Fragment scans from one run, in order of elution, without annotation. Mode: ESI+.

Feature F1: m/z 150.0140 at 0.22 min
[68.981, 14]
[69.983, 8]
[70.980, 15]
[82.013, 6]
[84.959, 100]
[86.993, 59]
[87.992, 11]
[88.952, 16]
[88.989, 40]
[96.989, 7]
[98.985, 9]
[102.971, 7]
[105.001, 25]
[106.997, 9]
[110.007, 27]
[128.019, 34]
[134.942, 7]
[146.031, 11]

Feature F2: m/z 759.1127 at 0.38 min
[121.064, 29]
[138.092, 14]
[622.028, 100]
[623.030, 12]

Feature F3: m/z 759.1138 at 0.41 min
[121.065, 36]
[138.091, 16]
[622.029, 100]
[623.032, 14]

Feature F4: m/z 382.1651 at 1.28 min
[84.959, 6]
[138.021, 5]
[156.031, 8]
[174.044, 5]
[184.028, 100]
[185.031, 7]
[192.057, 4]
[202.039, 96]
[203.043, 8]
[220.050, 31]
[283.098, 20]

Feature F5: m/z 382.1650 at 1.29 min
[84.960, 6]
[138.022, 6]
[156.033, 13]
[174.043, 9]
[184.028, 100]
[185.032, 5]
[202.038, 98]
[203.042, 7]
[220.049, 34]
[283.099, 16]
[301.107, 4]

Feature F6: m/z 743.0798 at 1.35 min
[122.057, 15]
[644.011, 100]
[645.020, 18]
[646.015, 5]

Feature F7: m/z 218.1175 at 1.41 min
[84.959, 11]
[105.071, 13]
[110.071, 6]
[122.057, 100]
[128.052, 9]
[137.059, 33]
[138.023, 19]
[140.069, 9]
[146.065, 31]
[153.995, 7]
[156.011, 13]
[156.033, 18]
[169.990, 10]
[174.043, 7]
[178.065, 8]
[185.989, 9]
[190.017, 7]
[192.052, 8]

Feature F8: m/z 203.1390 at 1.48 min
[72.937, 6]
[74.951, 6]
[84.959, 100]
[86.096, 8]
[97.968, 5]
[100.934, 5]
[102.971, 7]
[118.944, 7]
[136.952, 5]
[138.023, 11]
[156.034, 11]
[174.041, 12]

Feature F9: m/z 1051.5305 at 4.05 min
[189.087, 11]
[199.107, 10]
[272.164, 7]
[314.138, 7]
[389.181, 7]
[419.177, 100]
[420.181, 17]
[502.269, 21]
[520.280, 20]
[532.265, 9]
[605.370, 17]
[606.366, 6]
[615.349, 30]
[616.349, 10]
[633.363, 29]
[634.361, 12]
[690.327, 6]
[1051.529, 51]

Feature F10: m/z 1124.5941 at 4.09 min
[189.085, 15]
[215.139, 81]
[425.276, 46]
[426.277, 17]
[567.200, 11]
[584.230, 12]
[641.351, 20]
[655.300, 10]
[666.270, 16]
[672.336, 11]
[682.323, 15]
[683.301, 49]
[684.296, 16]
[700.328, 100]
[701.333, 30]
[910.471, 44]
[911.475, 21]
[1124.593, 92]

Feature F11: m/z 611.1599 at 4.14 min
[86.097, 4]
[120.079, 5]
[136.075, 4]
[179.071, 17]
[181.050, 100]
[182.055, 8]
[343.165, 14]
[344.169, 17]

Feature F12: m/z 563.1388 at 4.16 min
[86.096, 4]
[120.079, 7]
[137.060, 31]
[151.039, 100]
[152.042, 9]
[173.127, 5]
[179.069, 20]
[180.072, 5]
[561.339, 5]

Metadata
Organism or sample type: Acinonyx jubatus
Acquired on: maXis
Preparation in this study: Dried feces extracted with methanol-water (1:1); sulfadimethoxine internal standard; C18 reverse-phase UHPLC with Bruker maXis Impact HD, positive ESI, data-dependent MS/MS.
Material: feces
Health: healthy
Treatment: original diet (Special Beef)
Method: C18 positive ESI maXis
Study: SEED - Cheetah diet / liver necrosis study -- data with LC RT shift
